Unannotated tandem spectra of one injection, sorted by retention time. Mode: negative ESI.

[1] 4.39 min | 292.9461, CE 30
++++ (>50%): 274.8813
++ (4-15%): 232.9248

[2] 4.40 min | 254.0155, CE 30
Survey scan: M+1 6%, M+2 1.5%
++++ (>50%): 61.9873
+ (<4%): 61.9557 62.0181 142.9978 172.0976

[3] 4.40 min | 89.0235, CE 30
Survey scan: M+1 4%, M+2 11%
++++ (>50%): 89.0234
+ (<4%): 63.9617 71.0128 87.0077

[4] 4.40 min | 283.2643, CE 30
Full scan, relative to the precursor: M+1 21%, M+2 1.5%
++++ (>50%): 283.2643
+ (<4%): 282.9557 283.1107

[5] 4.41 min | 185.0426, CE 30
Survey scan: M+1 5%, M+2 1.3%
++++ (>50%): 103.0392
+ (<4%): 57.0335

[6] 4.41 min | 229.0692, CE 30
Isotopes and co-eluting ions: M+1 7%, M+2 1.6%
++++ (>50%): 103.0392
++ (4-15%): 229.0693
+ (<4%): 57.0335 102.9716

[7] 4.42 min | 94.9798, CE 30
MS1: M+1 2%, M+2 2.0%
++++ (>50%): 94.9799
+++ (15-50%): 76.9691 79.9564

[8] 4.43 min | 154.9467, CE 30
++++ (>50%): 59.0128
+++ (15-50%): 154.9467
+ (<4%): 58.9835 59.0413 136.9360

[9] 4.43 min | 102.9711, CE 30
++++ (>50%): 57.0335
+ (<4%): 57.0054 57.0609 85.0286 101.0235 102.9711

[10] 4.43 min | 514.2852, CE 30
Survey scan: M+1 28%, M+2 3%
++++ (>50%): 514.2850
+ (<4%): 513.5246

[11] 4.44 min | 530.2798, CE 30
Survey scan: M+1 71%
++++ (>50%): 530.2801
+++ (15-50%): 122.9749
++ (4-15%): 61.9873 66.0672 70.9454 73.9360 103.0391 107.9548 154.8871 229.1144

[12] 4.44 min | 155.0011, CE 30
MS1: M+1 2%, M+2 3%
++++ (>50%): 59.0128
+ (<4%): 58.9835 59.0415 136.9359

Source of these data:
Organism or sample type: Mus musculus
Mass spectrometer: Thermo Q Exactive HF-X Orbitrap
Preparation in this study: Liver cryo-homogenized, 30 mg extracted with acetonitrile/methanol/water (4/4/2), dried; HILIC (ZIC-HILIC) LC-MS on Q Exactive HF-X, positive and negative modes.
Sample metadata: method: HILIC negative mode; extract: acetonitrile/methanol/water 4/4/2; treatment: fasting 18 h; genotype: hepatic Pptc7 knockout; material: Liver
Title: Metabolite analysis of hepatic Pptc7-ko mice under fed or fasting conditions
